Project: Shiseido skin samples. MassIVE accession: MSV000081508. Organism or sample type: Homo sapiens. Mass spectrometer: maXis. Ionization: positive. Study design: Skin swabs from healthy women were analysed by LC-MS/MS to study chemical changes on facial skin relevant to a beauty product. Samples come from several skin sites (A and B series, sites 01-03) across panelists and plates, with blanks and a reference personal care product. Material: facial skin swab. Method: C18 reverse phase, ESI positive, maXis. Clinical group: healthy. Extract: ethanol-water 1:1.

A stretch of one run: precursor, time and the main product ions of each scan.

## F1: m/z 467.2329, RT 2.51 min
449.1742 100
160.0929 62
432.1632 57
162.0712 50
297.3386 47
291.1317 47
321.2516 45
464.6858 44
278.8881 43
429.0714 42
394.8384 37
432.8750 35
368.8896 34
396.9519 33
446.8464 30
374.8202 30
339.1070 29
348.1793 25

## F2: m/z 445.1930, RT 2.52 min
265.1421 100
247.1332 22
266.1453 13
193.0845 7
199.1152 5
248.1380 5
217.1260 4
283.1516 4
191.1440 4
147.0794 4
109.0656 4
91.0551 4
145.0974 4
169.1017 3
331.2177 3
175.1111 3
274.9741 3
133.0867 3

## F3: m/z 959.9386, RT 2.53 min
723.8723 100
797.0730 91
486.8598 90
525.1033 70
401.8853 67
557.4354 61
820.7808 59
693.1810 56
416.9730 53
751.6268 47
957.9825 47
958.2584 47
399.0667 46
950.0014 46
886.9464 45
227.1258 42
958.0537 42
553.1417 36

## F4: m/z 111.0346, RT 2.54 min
105.0159 100
88.0214 68
100.0302 44
109.0030 11

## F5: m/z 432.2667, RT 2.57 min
415.2553 100
416.2563 23
133.0859 17
177.1116 14
89.0587 9
221.1370 6
371.2255 5
417.2573 4
415.3426 3

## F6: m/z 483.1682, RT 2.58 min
446.8678 100
137.0624 94
401.2090 84
416.8496 84
337.4154 83
368.8866 72
412.0501 67
181.0420 66
299.1274 63
367.1451 62
382.1144 62
130.0678 61
408.4789 59
253.0438 58
446.3792 57
279.1022 56
466.2382 56
283.1895 54

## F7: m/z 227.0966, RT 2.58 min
159.1165 100
191.9354 88
153.0858 87
189.0454 82
183.0724 75
190.0466 70
184.9763 61
207.0535 50
159.2006 17

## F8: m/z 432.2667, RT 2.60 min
415.2541 100
177.1146 14
416.2559 14
221.1372 13
179.0657 11
351.0796 8
308.8926 8
237.0035 6
430.1623 6
300.1026 6
141.0678 6
328.2036 6
133.0831 6
89.0570 6
184.1644 5
195.1199 5
417.2596 5
327.2119 5

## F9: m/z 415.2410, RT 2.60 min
415.2463 100
366.8740 70
133.0832 60
406.3615 38
386.8948 31
359.8866 30
294.3224 26
342.0135 26
195.1228 25
407.9171 25
361.1252 25
89.0561 25
288.9382 23
413.3018 22
363.8986 22
359.2472 21
371.2365 21
335.1258 20

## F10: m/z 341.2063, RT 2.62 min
103.0752 100
133.0893 77
241.0768 43
147.1037 38
138.0982 33
131.0674 31
177.1064 31
105.0323 29
264.0636 28
300.1727 27
89.0566 24
191.1239 23
133.1160 21
178.1240 20
306.8871 19
331.3907 19
339.2477 19

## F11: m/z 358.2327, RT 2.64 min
341.2158 100
342.2178 22
339.8725 11
103.0845 10
231.0605 10
103.0756 9
89.0580 9
343.0944 8
332.8585 8
201.0891 8
228.1282 8
290.9030 8
253.1525 7
131.0685 7
341.3429 7
299.8923 7
338.9061 7
104.0780 7

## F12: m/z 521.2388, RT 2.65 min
507.5002 100
508.0016 48
498.4919 39
407.9372 25
457.3075 25
434.9529 25
411.9578 25
502.7964 22
297.1441 22
464.9890 20
206.9789 20
380.7167 19
308.1318 18
508.4975 14
212.9138 13
436.8101 12
340.9120 12
367.2069 12

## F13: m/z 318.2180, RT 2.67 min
199.1321 100
200.1350 13
201.1447 12
287.0321 9
208.0631 7
123.1203 6
275.0617 6
303.0592 6
219.0162 5
303.1829 5
300.1251 5
316.2128 5
211.0751 5
283.1534 4
247.0753 4
299.8994 4
301.0674 4
245.1088 4

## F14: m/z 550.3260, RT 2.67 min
533.3228 100
133.0869 89
534.3276 82
526.9897 65
484.2751 62
546.9160 55
177.1075 54
189.1129 51
134.0861 50
277.1810 46
306.0961 44
295.1721 39
207.1219 38
427.3044 38
535.3333 38
288.7900 37
368.8738 34
374.8281 34

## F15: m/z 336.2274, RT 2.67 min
217.1435 100
199.1332 70
155.1096 32
328.0560 15
250.9314 14
203.1302 13
334.0327 13
267.0160 12
218.1428 11
208.1315 11

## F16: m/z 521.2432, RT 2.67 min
303.8452 100
449.2346 81
507.4796 81
229.9260 79
381.0521 78
507.5023 77
296.2447 72
337.1350 71
393.9182 69
493.1130 69
341.9278 68
102.0564 66
464.9245 65
327.0891 64
247.9283 63
498.4781 63
329.3766 62
444.0032 61

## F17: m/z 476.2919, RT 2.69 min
459.2784 100
460.2825 38
133.0844 30
177.1108 14
474.2412 13
89.0592 12
461.3037 6
265.1574 5
134.0908 5
327.2054 4
221.1379 4
353.2076 4
216.1329 3
291.1196 3
371.2287 3
123.1182 3

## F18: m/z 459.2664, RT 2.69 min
133.0849 100
177.1113 72
221.1365 49
239.1479 36
283.1727 36
89.0589 35
178.1140 30
189.0497 25
110.0680 25
284.1845 24
318.9743 23
197.0450 22
133.1525 21
182.0810 21
320.1011 21
134.0943 20
131.0697 17
454.2608 16

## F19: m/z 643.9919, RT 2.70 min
250.1191 100
249.1211 96
460.7886 83
530.9489 72
566.0111 69
360.9933 61
475.8299 55
430.1154 54
288.0125 54
624.1231 51
187.0706 50
324.0941 49
458.2995 49
408.0259 48
519.0847 48
267.1190 47
537.3240 43
555.0965 43

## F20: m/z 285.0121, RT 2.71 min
156.0101 100
108.0434 19
283.1562 13
113.0775 7
158.0016 7
247.0657 7
183.0691 6
152.0621 6
157.0118 5
283.2068 5
156.0507 5
109.0483 4

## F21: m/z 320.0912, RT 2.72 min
199.1350 100
318.2287 54
167.0680 27
249.1099 26
296.0975 21
173.1157 19
231.1086 18
151.0423 17
174.9681 17
224.0743 17
234.0314 17
107.0628 16
120.1041 15
155.0647 15
219.0969 15
271.0520 15
149.0620 15
250.2044 14

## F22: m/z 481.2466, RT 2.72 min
459.1278 100
186.0011 85
392.8260 81
350.8710 61
440.0237 61
306.9859 58
430.0270 58
201.0947 56
227.0974 56
464.8652 54
239.0490 53
309.0940 52
324.0624 50
461.2241 49
290.1559 48
351.8590 43
374.8138 42
333.0671 32

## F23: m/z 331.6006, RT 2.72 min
320.1010 100
329.1042 71
98.9741 31
158.9969 27
249.1121 22
167.0674 21
239.0730 21
311.0952 19
181.0934 16
313.1405 14
224.0659 13
294.2204 13
225.0050 13
189.0959 13
322.1079 13
312.9278 12
221.1028 12
297.0637 12

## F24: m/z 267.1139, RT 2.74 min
249.1112 100
250.1139 16
187.0748 15
205.0783 8
171.0830 6
257.0730 5
194.9009 4
231.1003 4
159.0482 4
258.0768 4
162.1010 4
249.0757 4
186.9264 4
195.0646 4
175.0750 4
159.0815 4
220.1072 3
161.0914 3

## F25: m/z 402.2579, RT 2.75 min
385.2418 100
103.0753 21
386.2462 14
147.1045 13
177.1124 8
133.0867 7
191.1208 5
89.0543 5
221.1432 5
134.0846 4
239.1495 4
191.9658 4
313.0311 3
376.9942 3
177.1354 3
254.1738 3

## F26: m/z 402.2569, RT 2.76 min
385.2437 100
386.2419 17
103.0752 17
147.0998 14
133.0858 12
265.1671 5
327.1993 4
257.2220 3
266.0807 3
134.0859 3
149.0902 3

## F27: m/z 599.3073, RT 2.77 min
298.7057 100
567.0391 79
582.0884 79
597.1046 77
563.2845 75
548.2704 69
555.3107 69
519.2905 67
423.0604 65
597.2333 65
402.9668 63
578.9630 59
297.1179 57
511.5780 56
382.8598 55
486.8635 54
350.8591 51
365.0298 47

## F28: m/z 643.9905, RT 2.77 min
315.9509 100
261.0401 79
151.0351 76
293.1196 73
485.7034 66
587.7664 63
519.7500 60
482.7014 59
459.9978 51
464.1043 47
369.9098 46
255.0194 44
596.3185 44
532.8058 40
636.0655 39
319.0407 38
530.8680 35
487.1057 30

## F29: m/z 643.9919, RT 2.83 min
278.9612 100
451.0603 98
376.8228 94
127.0377 79
617.4120 75
502.2210 74
403.0396 68
250.1152 63
641.2817 60
521.8875 59
387.0912 52
353.1591 49
478.7473 42
600.3323 42
633.9793 40
641.2332 40
528.2800 34
212.9835 29

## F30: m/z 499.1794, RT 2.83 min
145.0500 100
368.0656 66
181.0588 60
468.8396 60
224.1189 55
287.1943 55
258.0864 52
442.8163 48
271.0877 48
297.0429 48
418.0076 47
310.8616 45
496.3024 43
257.9706 36
496.2208 30
100.9502 29
291.0466 25
182.0577 22

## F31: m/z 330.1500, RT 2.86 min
151.0726 100
287.1219 86
292.0606 56
286.1049 51
271.1276 49
151.0312 45
221.1263 45
259.2485 44
271.8739 43
255.0734 42
197.0981 38
185.9044 37
249.1028 37
267.0677 37
311.1891 37
259.9322 36
312.9348 36
224.0828 35

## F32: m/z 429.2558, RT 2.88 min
103.0746 100
133.0927 39
147.0990 33
201.1296 24
177.1091 24
267.1812 23
89.0597 21
311.0370 18
117.0932 17
359.2466 17
191.1256 16
325.1198 15
410.0129 15
295.1283 14
279.1866 13
236.1519 13
266.1663 11
427.2003 10

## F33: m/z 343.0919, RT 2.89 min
181.0491 100
325.0872 29
199.0586 21
182.0524 19
343.0967 13
142.0480 10
295.1105 9
295.0728 7
309.1589 7
246.9389 7
326.1088 7
183.0233 6
325.3047 6
290.8906 6
315.0930 6
341.1632 6
341.1878 6
341.2741 5

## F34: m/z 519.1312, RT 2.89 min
498.4892 100
507.4909 88
339.9821 41
333.9510 40
291.8605 34
429.1570 33
327.9819 33
373.8343 31
361.1172 30
380.8616 29
209.0898 28
465.9835 28
232.0586 28
491.8379 27
287.0854 26
498.6608 26
406.8673 25
427.8018 24

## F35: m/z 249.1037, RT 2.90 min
171.0808 100
209.0042 83
129.0660 62
157.0668 60
232.9313 56
159.0779 53
231.0137 41
187.0758 38
197.0936 29
178.9280 28
232.1041 28
213.9268 26
221.0838 9

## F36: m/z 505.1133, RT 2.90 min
209.1523 100
191.1438 85
344.1398 51
399.3787 49
461.1684 46
478.0194 46
183.0425 44
452.4992 37
286.0555 36
297.0964 36
301.1921 36
233.0645 35
216.1001 34
372.2262 32
328.8680 32
413.1578 32
262.1023 31
350.7865 30

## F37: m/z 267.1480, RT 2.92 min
249.1121 100
99.0439 18
219.1124 16
221.1172 16
191.0607 15
249.0756 15
210.9229 14
129.0654 14
261.1106 14
220.9559 14
194.9069 13
187.1064 13
204.0167 13
263.1299 13
248.8942 12
177.0867 12
249.9388 12
241.1693 11

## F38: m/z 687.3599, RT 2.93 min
414.2937 100
575.9745 85
585.7487 80
331.1549 77
456.0438 69
348.9351 69
496.7882 59
644.0424 59
434.7604 58
199.0704 57
622.0129 57
241.9991 56
685.4185 55
359.0375 55
497.2234 52
576.5182 52
332.1760 52
675.9352 51

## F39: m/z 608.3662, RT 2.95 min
591.3610 100
133.0835 50
177.1111 39
592.3618 32
89.0605 16
554.8405 11
117.0989 10
291.1847 9
371.2261 9
417.0753 9
589.5948 9
456.1389 8
440.9356 8
505.0575 8
409.1997 8
488.8115 8
402.4117 8
588.8738 7

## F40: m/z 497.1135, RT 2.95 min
495.2769 100
181.0487 20

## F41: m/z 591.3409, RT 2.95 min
177.1116 100
133.0869 51
89.0606 47
547.3411 25
295.8635 17
398.2708 17
141.0899 16
360.0831 15
91.0724 15
213.1196 14
189.1044 14
301.0728 14
371.2292 14
254.1551 13
397.2484 13
529.3182 13
514.8456 13
181.0590 12

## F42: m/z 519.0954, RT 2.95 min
507.4981 100
498.4979 69
517.3157 41
458.1114 40
433.0084 33
508.5030 31
243.0674 31
181.0457 30
321.9300 27
168.9790 26
189.0497 26
516.5011 25
340.9418 24
452.2864 24
508.0031 24
220.9667 24
509.7763 24
365.0764 22

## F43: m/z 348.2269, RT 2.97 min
229.1436 100
202.1029 12
326.1457 11
313.1373 10
88.0748 10
133.0895 10
331.0529 9
324.2243 9
168.0975 9
321.9886 9
306.8807 9
346.2157 9
213.9677 8
230.1455 8
217.1388 8
325.2242 8
312.9890 7
328.3765 7

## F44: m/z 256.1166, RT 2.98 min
207.0513 100
236.9519 48
119.0497 47
198.0217 45
221.0247 44
190.0728 36
202.9297 32
234.1111 28
167.1102 27
228.1653 25
236.9119 24
110.9756 21
189.0404 8

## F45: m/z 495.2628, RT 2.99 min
181.0499 100
175.9911 86
317.3565 80
268.0044 76
335.0353 74
278.1226 64
493.2053 64
369.8347 61
373.1632 61
287.0920 60
273.1141 59
338.8805 58
456.1391 57
163.0768 55
269.1123 53
387.1413 52
409.0486 51
448.8246 48

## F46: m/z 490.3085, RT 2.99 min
167.0759 100
408.1953 100
473.3055 100
116.0682 96
415.4935 86
447.0366 85
206.0336 75
259.0276 73
103.0398 71
306.8791 71
479.8330 71
232.1156 68
323.1387 68
221.1376 65
475.2909 64
423.8651 62
288.8999 59
117.0551 58

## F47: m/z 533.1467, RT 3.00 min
478.3104 100
475.3799 74
522.0035 72
507.5157 68
493.2188 65
351.1015 64
207.0450 63
191.0623 62
354.9010 58
373.2315 56
524.8300 54
461.3829 48
221.0381 48
519.5001 46
284.1161 43
318.8864 43
516.5157 40
425.8950 38

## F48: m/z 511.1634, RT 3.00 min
509.2538 100
181.0496 68
507.5125 17
452.2563 14
249.0721 9
326.8626 8
508.2052 8
315.3451 8
498.4857 7
440.0574 7
453.2567 7
454.9325 7
177.1156 7
181.1234 6
467.0344 6
296.9517 6
409.1570 6
213.0925 6

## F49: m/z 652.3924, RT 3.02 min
635.3819 100
133.0880 34
177.1113 20
636.3802 20
134.0913 16
243.0363 15
501.2615 14
362.4259 12
564.0668 12
341.9043 10
131.0675 10
163.0335 9
633.1961 9
265.1546 8
637.3926 7
351.1097 6
624.7574 6
309.1906 6

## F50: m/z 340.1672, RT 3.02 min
338.1689 100
177.1112 90
158.9464 63
227.0453 58
178.1148 56
262.1319 54
320.8896 53
254.1480 53
193.0678 52
211.0021 50
317.1584 49
330.6976 49
133.0857 43
273.0341 43
239.1799 41
226.0586 36
320.1776 31
234.7376 11

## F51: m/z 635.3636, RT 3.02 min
133.0848 100
89.0594 86
177.1092 58
441.2715 56
131.0650 54
379.0593 51
495.7805 49
498.4818 47
446.8753 46
452.7713 45
316.1443 45
615.1238 44
608.1215 42
110.0694 41
440.0008 41
219.1368 39
380.1090 38
437.2444 33

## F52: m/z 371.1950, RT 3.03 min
209.1532 100
348.1585 96
133.0973 82
191.1451 73
233.0686 39
189.0464 34
95.0531 27
218.0982 26
213.0521 25
306.8860 25
302.8722 24
339.1587 24
167.1099 22
326.1451 21
348.6521 21
149.1320 20
291.8933 20
177.1009 20

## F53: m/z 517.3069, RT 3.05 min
133.0858 100
103.0733 84
147.1014 41
177.1120 28
191.1281 24
89.0576 18
429.2615 17
507.4967 15
323.1937 11
235.1525 9
279.1858 9
104.0816 9
211.0919 9
221.1380 8
327.1943 8
193.1311 7
430.0588 7
253.9121 7

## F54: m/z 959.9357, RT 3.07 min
603.1912 100
379.1640 77
914.3567 65
201.0200 51
589.0222 45
223.1085 44
457.1100 44
905.3947 43
209.1112 42
432.0956 42
759.2343 41
513.7629 40
913.2706 39
872.6817 38
877.3573 38
352.1146 37
458.9608 37
871.8266 36

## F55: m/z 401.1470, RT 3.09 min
383.1508 100
177.1090 51
384.1599 50
133.0840 40
219.0824 38
89.0625 35
330.1083 33
251.0737 24
351.1172 24
278.0895 22
275.0752 21
317.0926 20
155.0961 19
282.0864 19
310.0989 19
239.1407 19
343.1030 18
161.0574 18

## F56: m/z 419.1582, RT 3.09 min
330.1087 100
167.0686 63
401.1624 61
383.1490 57
247.0919 24
265.1123 22
369.1311 21
384.1514 21
133.0859 20
315.0933 19
217.0889 16
351.1249 14
331.1106 14
187.0743 13
402.1514 12
145.0617 11
323.0899 11
205.0859 11

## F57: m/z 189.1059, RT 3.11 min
171.1015 100
125.0941 79
97.1070 59
135.0786 45
143.1028 27
170.9595 22
162.0038 21
134.9444 18

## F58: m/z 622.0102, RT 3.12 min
540.0012 100
393.9695 40
413.9800 36
309.9531 30
603.5658 28
455.9828 26
274.9309 25
329.9639 24
267.9389 24
558.0472 21
117.0520 20
373.9644 20
289.9115 19
538.9352 19
289.9428 18
327.9636 18
310.9352 18
353.9578 18

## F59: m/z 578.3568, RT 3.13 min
561.3456 100
133.0869 34
562.3522 28
147.0973 27
103.0739 26
89.0592 18
221.1345 16
131.0703 15
517.3177 13
297.1911 9
191.1263 8
534.8789 8
134.0928 7
341.2180 7
177.1195 7
264.1483 7
151.0945 7
564.3568 6

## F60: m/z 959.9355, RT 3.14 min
175.1024 100
418.8564 73
498.4949 68
592.3058 66
827.8539 64
922.0293 62
433.9393 56
725.8362 56
530.5463 55
772.7378 55
550.0172 49
329.1672 49
482.2780 48
499.2253 47
878.9272 46
123.0783 45
958.0028 45
746.6867 42

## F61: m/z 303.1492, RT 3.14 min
243.1521 100
283.0560 75
266.9557 73
221.9257 66
280.1524 66
291.0323 65
134.0302 57
267.1396 54
283.1171 54
301.1476 52
233.9988 41
269.1491 38
258.1961 32
187.1126 24
182.0738 22

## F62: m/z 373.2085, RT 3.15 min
89.0583 100
133.0862 86
211.1685 54
177.1086 44
249.1081 34
221.1377 31
327.2121 30
329.6873 30
175.0950 29
261.1284 26
135.1198 26
144.0741 26
222.1445 26
351.8683 24
343.1540 24
319.0827 22
348.9989 22
334.9693 21

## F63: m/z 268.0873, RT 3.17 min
268.0898 100
133.0633 25
199.0745 25
265.0638 18
182.1212 17
98.9731 16
207.0274 15
259.0945 15
179.0855 14
212.9407 13
215.1017 13
119.0812 12
107.0445 11
211.0202 11
249.0780 10
225.0416 9
249.9368 9
249.1035 8

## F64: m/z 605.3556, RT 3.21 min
133.0849 100
103.0747 93
191.1277 66
147.1031 65
177.1119 60
89.0580 51
265.1715 38
345.1407 28
175.0918 28
134.0854 25
452.2760 25
547.0183 25
517.3375 21
602.6778 21
419.0280 21
195.1277 20
323.2065 19
371.2109 19

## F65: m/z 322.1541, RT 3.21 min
103.0753 100
262.1252 99
314.6790 84
242.0966 80
174.0665 78
259.0474 75
181.0774 71
251.0920 69
319.9113 69
285.9633 68
165.0092 67
225.0914 65
305.0636 62
300.1501 62
308.9025 51
89.0561 50
233.0693 45
189.0533 43

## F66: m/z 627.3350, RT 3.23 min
397.0902 100
553.3332 95
581.5405 92
413.2707 89
277.1057 85
360.8817 75
450.9325 72
427.8277 70
528.8082 70
623.7571 64
562.9250 61
552.7278 57
508.2475 56
556.7928 56
572.7248 56
548.2034 55
488.8112 53
344.1136 52

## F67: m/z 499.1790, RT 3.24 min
337.1372 100
287.0981 76
340.2124 74
453.8423 69
497.1755 69
319.9299 66
347.1725 65
169.0538 63
452.0479 63
399.3051 61
434.9294 59
369.1122 59
359.9537 56
469.9138 54
335.1439 52
415.1451 52
473.7237 52
451.8468 50

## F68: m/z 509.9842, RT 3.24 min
507.4936 100
498.5043 44
181.0456 33
507.9885 33
499.0172 32
404.4857 30
165.0886 29
167.0268 26
371.1205 25
336.9339 24
358.1355 24
411.1431 23
480.4721 23
299.0538 22
199.0619 21
232.0717 21
433.9456 21
208.0931 21

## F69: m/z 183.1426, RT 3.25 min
156.1375 100
172.9657 21
142.9664 18
83.0481 15
157.1428 14
165.0164 14
167.0004 14
88.9496 13
143.9782 13
111.0603 13
100.0892 12
164.1176 12
141.9627 10
159.9702 10
156.1796 3

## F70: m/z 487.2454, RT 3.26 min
484.7549 100
485.2549 60
476.1842 49
259.1571 34
373.1023 33
361.8630 32
449.2259 32
471.2982 28
479.2226 28
184.1693 26
467.9052 26
177.1878 25
373.3742 24
177.1152 24
298.9917 24
231.9286 24
437.2299 24
452.8008 23

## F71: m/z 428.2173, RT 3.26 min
89.0618 100
351.9722 87
403.7221 77
366.2329 76
357.9725 73
302.8819 70
332.8825 69
382.8092 68
143.0820 67
184.0990 66
317.0740 63
425.7241 63
417.2368 61
321.1249 55
426.2135 53
138.9887 52
254.9272 52
277.0845 52

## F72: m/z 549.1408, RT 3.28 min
526.0132 100
526.6173 83
181.0477 82
300.8605 78
133.9720 76
284.1829 61
315.6633 60
203.0623 56
185.0880 55
408.9780 52
229.1326 51
337.1046 51
528.2595 51
460.9459 49
511.3101 49
317.1230 48
345.8815 47
529.0648 47

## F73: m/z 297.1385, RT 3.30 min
279.1378 100
267.0865 98
237.0904 84
211.0759 57
223.0746 49
219.0780 27
199.0757 26
251.1026 21
213.0975 20
280.1342 15
238.0980 14
233.1197 14
192.0892 13
261.2689 13
235.0717 13
107.0478 12
195.0824 12
261.1216 12

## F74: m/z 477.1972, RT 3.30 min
279.1383 100
297.1479 86
223.0718 26
298.1539 20
237.0962 12
315.1617 10
211.0757 10
261.1281 9
447.7314 7
280.1392 6
252.1438 5
165.0678 5
225.0880 5
238.0919 5
441.1826 5
197.0648 4
303.1382 4
145.0516 4
